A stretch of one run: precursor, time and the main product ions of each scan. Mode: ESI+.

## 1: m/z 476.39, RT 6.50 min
145.1148	267
159.0983	330
173.2194	240
174.9562	356
187.2354	273
197.2396	249
201.2075	241
239.1528	407
255.2000	236
257.2167	238
270.1619	232
272.2786	291
323.2524	360
355.3777	249
370.3725	296
443.4645	385
458.5017	999
461.4713	386

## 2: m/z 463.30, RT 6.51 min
155.0158	21
155.9642	26
171.0741	31
185.0627	19
185.9660	31
199.0965	188
215.1475	103
243.1111	41
337.1934	999
338.2593	170
377.2235	303
378.2770	63
391.2137	44
427.2970	21
444.2856	21
445.1436	99
446.1443	24
448.3117	28

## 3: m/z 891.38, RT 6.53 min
537.2978	17
553.2708	282
581.2176	285
611.3220	560
612.3202	607
613.2355	999
614.3271	18
831.4438	49
855.1950	12
858.4023	12
859.5279	16

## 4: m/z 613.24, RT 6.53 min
479.1787	294
480.2147	48
508.2567	16
511.2093	16
512.2930	11
536.2202	27
537.2531	14
538.6170	14
539.3156	38
540.2828	13
551.5312	33
552.3011	381
553.2674	999
554.3777	14
580.4257	300
581.2802	849
582.2494	19
585.2444	13

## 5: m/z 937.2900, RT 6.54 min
555.2081	49
572.3691	55
599.1792	49
614.4224	156
615.2151	280
625.2531	40
627.2708	93
641.1151	250
656.3233	42
657.3176	208
658.4201	308
659.2068	999
660.2229	46
865.5807	71
892.4576	97
893.4431	145
905.4218	45
919.4575	42

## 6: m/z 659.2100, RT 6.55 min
555.2455	232
571.2174	152
572.3200	236
587.1462	184
597.3827	66
598.5665	87
599.2376	286
600.2895	67
603.3805	81
609.2596	171
613.1813	188
614.4056	198
615.2370	999
626.3724	100
627.2578	160
631.1412	342
640.3495	129
641.2578	671

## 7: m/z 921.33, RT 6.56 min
582.2007	22
593.3406	38
615.2481	18
623.2891	31
624.2448	24
625.2565	164
626.3061	34
627.3401	18
641.2403	999
642.2468	622
643.2290	798
644.2363	158
645.1527	28
887.5483	19
893.4337	30
901.4208	20
902.3515	24
903.2870	97

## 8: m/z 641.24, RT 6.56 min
535.2568	11
537.1406	103
538.3062	51
569.2500	15
581.2757	11
582.2247	18
591.1535	12
592.3233	28
597.3078	23
598.3630	20
609.1738	58
610.3438	48
613.2181	999
614.2289	526
623.2056	43
624.2655	16

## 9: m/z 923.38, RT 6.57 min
593.3100	23
613.2461	18
625.2505	131
626.2692	116
627.2646	74
628.2990	17
641.2491	25
642.3851	178
643.2808	999
644.2974	477
645.2720	238
646.4378	33
879.4521	25
893.4036	41
894.4714	29
903.3360	97
904.2844	178
905.3294	56

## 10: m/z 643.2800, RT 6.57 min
537.2701	76
538.2772	90
539.2248	86
565.1655	169
566.2394	84
583.2542	141
584.2100	102
593.2584	225
594.2177	135
597.3145	459
598.2776	210
611.2620	193
612.2943	101
614.1806	337
615.2800	999
616.2524	361
625.2154	748
626.3058	325

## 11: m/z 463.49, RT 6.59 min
155.1994	30
185.0137	30
186.0731	30
199.0435	207
215.1311	112
243.1633	46
337.1663	999
338.1721	151
358.3141	28
377.2600	341
378.3193	102
391.4610	33
392.4483	22
427.2186	20
436.2474	19
444.2940	24
445.0862	65
446.1140	40

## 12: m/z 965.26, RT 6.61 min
641.2308	683
642.2766	47
653.1916	88
654.2555	50
667.3217	46
669.3594	71
684.4344	69
685.2845	214
686.3288	260
687.2045	999
688.2601	50
903.4726	50
931.4769	159
932.6038	87
936.4754	46
945.5371	68
946.7356	62
947.5605	51

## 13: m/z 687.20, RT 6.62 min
581.2865	75
599.2372	90
609.3065	61
613.2549	200
617.1731	32
623.4258	26
626.2805	31
627.3398	114
631.3904	167
640.2567	54
641.2700	999
642.4319	55
654.1311	77
655.2489	65
658.2485	20
659.3237	498
668.3953	26
669.3531	285

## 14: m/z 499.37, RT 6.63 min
174.1525	44
219.0341	57
227.1154	326
255.0730	516
256.1667	66
267.0894	116
273.2398	32
295.0855	367
296.1901	56
305.1725	85
383.2251	38
424.2816	36
441.2416	999
442.2643	235
467.2381	50
480.2502	90
481.1753	149
482.2033	33

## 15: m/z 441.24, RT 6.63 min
187.1722	29
209.1118	30
219.1079	150
227.1099	155
228.1814	45
237.2700	63
255.1012	124
273.1919	38
295.1993	273
296.3287	85
297.9827	22
313.2469	450
314.2612	60
337.2360	91
383.2246	999
384.2683	202
423.2339	443
424.3870	113

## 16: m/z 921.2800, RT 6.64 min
593.2405	26
597.3485	15
611.3385	15
615.2762	16
623.3082	36
624.4421	29
625.3005	122
626.3715	21
627.2872	20
641.2256	999
642.2444	612
643.2699	742
644.2684	82
645.3255	19
887.2899	21
893.5137	17
902.6293	27
903.4059	42

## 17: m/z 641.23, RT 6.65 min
537.1892	105
538.3584	41
568.1502	11
569.2709	14
581.2326	20
582.3059	23
592.2900	27
597.3698	17
598.3274	15
609.1814	70
610.2338	55
613.2263	999
614.2023	464
623.1537	38
624.2612	22

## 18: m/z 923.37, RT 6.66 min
593.2238	23
600.3506	23
601.2986	23
625.2621	148
626.2387	87
627.2519	84
641.2769	33
642.2648	142
643.2630	999
644.2799	488
645.2534	251
646.3517	39
879.3672	21
893.5756	48
894.6066	20
903.3972	89
904.2890	128
905.3672	57

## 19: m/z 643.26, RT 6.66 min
537.1746	65
538.2260	92
539.2882	91
565.2054	118
566.2385	72
583.2286	119
584.2707	88
593.2444	243
594.3564	154
597.2544	411
598.3900	172
611.2743	194
612.3378	108
614.2379	337
615.2347	999
616.2624	296
625.2368	733
626.2861	272

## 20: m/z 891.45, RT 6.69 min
537.4386	13
552.6070	18
553.2473	269
581.2390	273
611.3055	453
612.2592	580
613.2065	999
614.2601	45
831.3990	40
832.4405	11
858.5738	13
859.4021	13

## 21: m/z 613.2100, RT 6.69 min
479.2592	298
480.3132	61
511.3812	15
524.4802	11
535.7430	10
536.4193	22
537.3024	22
538.5436	12
539.2143	31
540.2135	12
551.4075	37
552.2869	475
553.2617	999
554.2855	20
580.4612	298
581.2457	828
582.2838	22
585.2900	15

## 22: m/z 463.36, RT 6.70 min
155.0645	31
171.0435	26
185.9945	33
199.0354	195
215.1514	115
243.1431	48
337.1902	999
338.2097	166
358.3838	23
377.2249	338
378.1643	60
391.2707	36
403.2709	25
404.2529	37
445.0099	129
446.3022	42
448.3050	25
449.2825	41

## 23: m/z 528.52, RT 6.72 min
198.1413	122
315.2887	55
329.2026	53
331.2463	122
355.3753	49
356.3860	112
357.2708	43
371.2977	999
372.3719	235
457.4070	29
469.3984	39
472.3383	310
473.3920	124
498.3461	320
499.3891	126
512.4573	191
513.3862	820
514.4576	304

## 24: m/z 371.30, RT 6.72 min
157.9425	15
170.1943	11
174.1510	12
198.1583	162
199.2558	19
214.0550	19
315.3301	12
341.2804	120
342.2594	20
343.3208	12
355.3134	108
356.3135	999
357.3933	205

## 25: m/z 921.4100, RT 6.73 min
593.2993	24
611.2891	19
615.2243	17
623.3070	24
625.1149	140
626.2024	36
627.2933	23
641.2452	999
642.2629	606
643.2181	777
644.2173	148
645.2349	27
887.4272	19
888.5192	17
893.4092	23
901.6920	27
902.5630	17
903.3883	77

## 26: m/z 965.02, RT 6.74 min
641.2496	677
653.2579	119
655.2916	53
657.2249	58
667.2866	103
669.2690	98
684.3738	143
685.3025	385
686.4885	345
687.2547	999
688.2834	67
689.3411	55
903.4511	85
931.5381	308
932.5071	127
935.3733	108
945.4146	128
946.4512	106

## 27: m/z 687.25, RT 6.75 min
581.3840	112
609.2725	78
613.2557	127
614.3008	27
623.2226	33
626.3040	83
627.3438	115
631.3470	207
640.1808	62
641.1817	999
642.2697	80
643.1940	31
654.1945	81
655.2578	53
657.6963	30
659.1765	365
668.0566	31
669.2375	260

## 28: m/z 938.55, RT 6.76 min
572.2925	48
614.4249	117
615.2766	242
616.2761	102
627.3348	232
628.3113	92
641.3080	163
642.2427	113
658.3512	232
659.2846	999
660.2509	342
661.2676	70
865.4211	66
892.6590	102
893.4620	198
894.4321	105
905.5526	86
919.4766	58

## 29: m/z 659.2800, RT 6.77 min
555.1822	167
571.3254	182
572.3046	348
573.4183	147
587.2929	192
599.2542	259
600.3259	139
609.3121	103
613.2477	128
614.3672	140
615.2353	999
616.3129	278
627.3486	200
631.2110	274
632.3016	126
640.2447	111
641.2353	749
642.2431	327

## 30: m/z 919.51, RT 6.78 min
623.3888	23
625.1187	40
626.2532	19
627.2880	28
639.3152	82
641.2048	999
642.2652	135
643.2371	136
644.2668	36
859.5620	33
860.5566	17
885.4629	13
886.5016	15
887.4924	28
891.5861	13
899.4571	16
900.5230	23
901.5345	23

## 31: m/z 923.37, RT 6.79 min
593.2918	36
600.3342	36
613.2579	45
625.2100	153
626.2495	87
627.2762	110
641.4965	47
642.4048	212
643.2311	999
644.2418	521
645.2562	348
646.3002	37
879.1972	33
893.4736	34
894.4868	32
903.4046	98
904.3606	131
905.4177	85

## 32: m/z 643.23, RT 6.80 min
537.2264	85
538.2891	87
539.1957	96
565.1600	140
566.3122	85
583.2308	157
584.3062	91
593.2690	211
594.3465	132
597.2947	374
598.3361	218
611.2831	196
612.2206	102
614.2535	334
615.2394	999
616.3504	346
625.2070	658
626.2520	344

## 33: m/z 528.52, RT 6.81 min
198.1087	114
315.2549	43
329.2109	70
331.2367	115
355.2212	73
356.2641	111
357.3615	46
371.2930	999
372.2824	248
457.3363	36
469.2506	25
472.2815	355
473.3179	123
498.3135	352
499.3747	186
512.3121	160
513.3635	860
514.4300	381

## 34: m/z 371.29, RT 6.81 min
158.1234	10
198.0697	101
199.1256	11
315.3122	18
341.2826	61
342.4013	19
355.2050	127
356.2663	999
357.4075	236

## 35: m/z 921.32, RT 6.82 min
593.3045	27
615.3359	19
623.1971	34
624.2533	23
625.2645	171
626.3085	24
627.2778	24
641.2263	999
642.2291	631
643.2121	815
644.2210	107
645.3126	29
860.4297	16
887.4094	18
893.4305	31
901.3821	21
902.4089	23
903.3197	68

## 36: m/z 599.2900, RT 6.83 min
494.2538	78
495.3100	64
507.2803	257
508.3555	74
512.2821	622
513.2933	396
525.2358	449
526.3098	691
527.2303	295
539.3065	382
540.3118	168
541.3347	73
549.2822	999
550.2345	320
567.2537	345
568.3145	83
581.2184	343
582.2735	106

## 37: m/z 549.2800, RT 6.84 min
488.2194	36
489.3397	18
490.2579	21
495.3481	12
503.2838	999
504.3027	391
505.2924	153
506.2625	60
507.2624	76
508.3972	14
519.2648	11
520.5155	15
521.2142	11
522.2885	15
531.3934	12
534.2266	609
535.3267	192

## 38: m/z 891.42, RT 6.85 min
551.2905	12
552.3450	14
553.2798	253
554.2432	23
580.3261	10
581.2215	249
582.3406	20
611.3013	616
612.2843	655
613.2574	999
614.2775	52
831.3441	28
858.4752	13
859.5739	12

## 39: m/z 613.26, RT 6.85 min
479.3143	217
480.2267	43
508.3947	16
511.3411	13
524.3362	16
536.3063	30
537.3083	29
539.1752	36
540.3118	13
552.1912	630
553.2526	999
554.2241	28
580.2625	174
581.2011	814
582.1368	21

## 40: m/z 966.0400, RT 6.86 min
623.1572	26
627.2596	65
641.2621	377
642.3244	89
654.1382	37
655.2322	30
659.2549	28
669.2585	92
685.3138	38
686.3461	150
687.2491	999
688.2643	248
919.6132	29
932.4462	93
933.6071	49
936.3584	28
937.5564	32
947.4523	52

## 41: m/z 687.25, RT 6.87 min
581.1826	77
582.2463	34
599.1259	67
609.1841	71
613.2834	203
626.2259	33
627.2809	175
628.2434	34
631.3676	241
641.2051	999
642.3187	201
654.2121	52
655.2417	92
658.3218	60
659.2294	712
660.4023	79
669.2056	462
670.3348	37

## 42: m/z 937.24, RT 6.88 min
572.3853	66
599.3495	102
614.3260	261
615.2534	244
625.2390	75
626.2750	59
627.2873	371
641.2583	253
657.2592	392
658.2978	394
659.2239	999
660.2804	76
891.6553	78
892.4988	209
893.4850	102
905.5261	83
917.5732	69
919.3909	69

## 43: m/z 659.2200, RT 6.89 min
528.3816	72
555.3387	192
565.2569	78
571.1730	226
572.2413	354
587.3221	199
598.6076	70
599.3370	235
603.2721	79
609.1727	145
613.2508	85
614.2809	186
615.1970	999
627.3343	264
631.2126	328
640.2415	134
641.3080	754
642.4135	99

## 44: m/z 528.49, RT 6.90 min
198.1881	127
315.2422	47
329.2982	57
331.3305	141
332.3121	37
355.2603	55
356.3054	125
357.3831	38
371.2897	877
372.3196	222
455.2351	36
472.3648	378
473.3875	103
498.2979	340
499.3578	154
512.3260	171
513.3831	999
514.3889	380

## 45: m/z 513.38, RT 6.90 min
184.0711	31
198.1094	28
315.2021	54
316.2839	36
329.2033	94
330.3000	31
341.3488	37
343.1040	138
344.1740	28
355.2740	88
357.3064	33
456.5439	35
457.3259	60
482.4409	33
483.4047	32
497.3652	307
498.3830	999
499.3838	393

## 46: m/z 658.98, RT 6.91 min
453.2634	458
455.2559	999
571.3121	311
597.3649	464
598.5948	475
599.3094	997
614.2869	408
615.3211	384
623.4803	366
625.3954	572
626.3891	652
627.2990	952
630.3890	323
639.6158	753
640.5905	854
641.4593	629
642.5224	349
657.4427	554

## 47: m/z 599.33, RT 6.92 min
494.2682	72
507.2744	242
508.3704	151
512.2703	700
513.3063	481
514.3918	90
525.2520	411
526.3094	728
527.3013	368
539.2589	395
540.3289	197
541.3741	93
549.2458	999
550.2879	551
567.2346	355
568.2500	149
581.2884	352
582.2968	169

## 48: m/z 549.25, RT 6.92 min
488.2972	28
489.2960	16
490.2416	49
491.3152	10
503.3083	999
504.3061	635
505.2521	188
506.2711	71
507.2491	89
508.2917	37
521.3680	19
522.3733	21
531.3259	16
534.2321	712
535.3038	304
549.2482	13

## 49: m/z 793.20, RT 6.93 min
598.3480	157
599.2957	999
600.2896	132

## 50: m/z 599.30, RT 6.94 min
494.2752	72
495.3046	40
503.3453	33
507.2612	239
512.2181	630
513.3354	223
525.2492	332
526.2766	607
527.2964	68
539.2709	265
540.3239	79
549.2512	999
550.2621	63
567.2114	312
568.3384	18
581.2540	303
582.3986	29
584.3533	23

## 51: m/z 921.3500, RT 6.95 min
593.2446	31
611.1812	18
623.3174	32
624.5266	25
625.2883	110
626.3050	17
627.2634	27
641.3040	999
642.3112	587
643.2548	581
644.2974	48
645.2560	17
859.5462	26
887.5432	19
888.4700	26
901.4785	27
902.5282	27
903.4131	18

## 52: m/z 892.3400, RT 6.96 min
553.3010	211
554.2881	90
581.2631	230
582.2668	78
611.3207	118
612.2961	522
613.2551	999
614.1949	320
831.3827	35
832.3274	19
858.9383	11
859.6403	12
874.3188	10

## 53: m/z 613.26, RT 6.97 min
479.2403	197
480.3521	105
511.2739	13
512.3488	14
524.2785	11
535.3229	11
536.2235	27
537.2225	14
539.3719	19
551.4065	36
552.2780	440
553.2898	999
554.2676	278
580.4487	233
581.2720	759
582.2570	232
585.2966	11

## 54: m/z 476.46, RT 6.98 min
159.0602	246
173.1741	341
182.9988	264
187.1109	228
197.1554	277
201.1674	311
225.2294	231
239.2377	247
253.1798	589
255.1978	229
265.3290	253
270.2918	359
272.2592	413
283.2647	431
370.3226	489
443.4355	404
458.4173	999
461.3062	789

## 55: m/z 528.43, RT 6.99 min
198.1127	140
315.1532	54
329.2670	61
331.2835	122
341.3224	35
355.2526	63
356.3514	128
357.2512	36
371.3270	999
372.3010	278
457.3911	33
472.3171	387
473.4043	123
498.4056	351
499.3182	176
512.4169	192
513.3591	946
514.3749	386

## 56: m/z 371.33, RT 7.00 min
170.0832	14
183.0169	12
198.0973	141
199.1426	29
214.1867	27
315.2154	18
341.3079	59
342.2290	33
355.2474	134
356.2589	999
357.3585	210

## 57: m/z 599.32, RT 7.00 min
494.2527	87
495.2562	75
507.3021	237
508.3546	123
512.2479	617
513.2356	483
514.3338	81
525.2333	340
526.2910	679
527.3719	320
539.2741	273
540.2742	168
549.2419	999
550.2189	517
567.2578	308
568.3686	160
581.2453	360
582.3445	168

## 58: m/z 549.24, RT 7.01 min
488.3500	28
489.3318	39
490.1859	35
495.3327	12
503.2857	999
504.2664	481
505.2950	155
506.3641	89
507.3488	50
508.4471	18
519.4356	16
521.3435	16
522.2546	15
532.2213	10
534.2468	533
535.2980	287

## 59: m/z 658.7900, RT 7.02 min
384.4159	385
453.1268	714
454.2445	549
455.1072	766
586.3333	434
597.4267	632
598.3638	527
599.3875	744
613.3854	406
622.3892	579
623.4582	471
625.2886	999
626.3068	692
627.2980	760
631.3255	488
639.2562	960
640.3214	848
641.2691	797

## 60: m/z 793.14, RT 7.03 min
598.3356	154
599.2987	999
600.3198	120

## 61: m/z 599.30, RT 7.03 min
494.2426	62
495.2388	48
503.3169	38
507.2843	213
511.3399	54
512.2914	594
513.3596	220
525.2951	404
526.3117	627
527.3110	76
539.3044	310
540.3038	122
549.2642	999
550.2471	71
567.2541	324
568.2837	30
581.2637	300
584.3406	47

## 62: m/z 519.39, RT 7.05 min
219.0468	36
247.1298	999
248.0583	83
265.0049	56
275.0518	202
281.0828	167
295.1407	446
296.2356	66
313.1643	454
314.1502	55
321.2883	75
461.2585	725
462.2440	249
474.2734	47
475.2656	39
501.1933	44
502.4845	47
503.1319	130

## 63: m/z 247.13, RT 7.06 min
98.9673	999
170.9563	364
171.7990	17
188.9097	71
190.0768	17
206.1771	24
229.0144	803
229.9772	81

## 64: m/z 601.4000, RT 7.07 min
508.3137	213
509.2989	110
513.2858	516
514.3123	454
515.2421	166
526.2804	170
527.3434	634
528.2953	332
529.2888	79
540.3426	82
541.3263	163
550.2286	999
551.2666	517
552.3027	149
568.2165	345
569.2399	159
582.2944	329
583.2903	151

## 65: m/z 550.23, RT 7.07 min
489.2602	29
490.2084	32
491.3442	25
504.2370	999
505.2286	497
506.3483	144
507.3627	84
508.3009	46
509.2217	25
522.2375	13
523.2693	22
532.2993	19
534.3178	31
535.2492	500
536.2208	294

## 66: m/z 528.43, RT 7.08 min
198.1208	112
315.2017	53
329.2932	54
331.2643	122
355.2321	70
356.3026	129
357.3223	43
371.3222	983
372.3792	238
455.2518	53
472.2866	357
473.3909	134
498.3409	390
499.3708	176
512.5104	230
513.3710	999
514.3602	407
528.4256	167

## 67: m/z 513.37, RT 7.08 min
198.1251	32
315.2739	40
316.2517	33
329.2725	99
330.3325	22
341.0340	34
342.3979	18
343.3393	122
355.2959	72
356.3841	33
357.3355	24
456.3495	42
457.3640	57
482.3349	41
483.4495	24
497.3110	314
498.3958	999
499.3471	419

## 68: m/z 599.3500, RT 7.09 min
494.2460	59
495.3266	66
507.2625	237
508.2959	112
512.3023	634
513.2985	452
514.3619	78
525.3077	331
526.3299	630
527.2719	342
539.3312	293
540.3058	150
549.2919	999
550.2654	498
567.2631	295
568.3590	151
581.2584	321
582.2849	149

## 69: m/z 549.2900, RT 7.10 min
488.3939	24
489.3292	25
490.3217	37
491.3199	14
503.2924	999
504.2471	569
505.2546	152
506.2825	107
507.3212	73
508.3226	22
519.3558	12
520.7562	17
521.4103	12
522.3890	24
523.4084	11
531.3297	11
534.2686	655
535.2022	304

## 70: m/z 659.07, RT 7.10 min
440.4482	303
453.1326	305
455.2028	728
571.3462	343
585.3854	311
586.5092	455
598.1809	639
599.3506	999
600.2782	407
614.2196	297
622.8224	309
626.5981	427
627.3953	405
639.4090	435
640.4251	883
641.3793	988
642.5369	308
657.5020	474

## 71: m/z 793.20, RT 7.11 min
598.5978	248
599.3231	999
600.2812	108

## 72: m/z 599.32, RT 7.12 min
494.2929	66
495.3148	39
503.3712	37
507.3161	237
508.3348	14
512.2073	604
513.2900	239
525.2988	344
526.2596	559
527.3326	68
539.3005	324
540.3749	79
549.2303	999
550.1797	67
567.2564	314
581.2596	281
582.2855	20
584.3026	27

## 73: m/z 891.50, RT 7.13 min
553.2304	258
554.2561	20
581.1985	249
582.2657	21
611.3088	546
612.3292	604
613.2570	999
614.2667	42
831.3978	38
832.5331	15
858.5338	16
859.5075	16

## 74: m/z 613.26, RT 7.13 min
479.2286	268
480.2167	42
508.2263	11
534.3155	11
536.2545	41
537.2870	22
539.2492	32
551.3278	44
552.2982	587
553.2551	999
554.3525	20
580.3469	206
581.2125	796
582.3718	25

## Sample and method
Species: Prochlorococcus marinus
Instrument: LTQ XL
Preparation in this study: Total lipid extract of culture; LTQ XL mass spectrometry, positive ion mode.
Strain: MIT 9215
Extract: total lipid extract
Method: LTQ XL, positive mode
Material: culture cells
Study: Prochlorococcus marinus str. MIT 9215 TLE positive mode
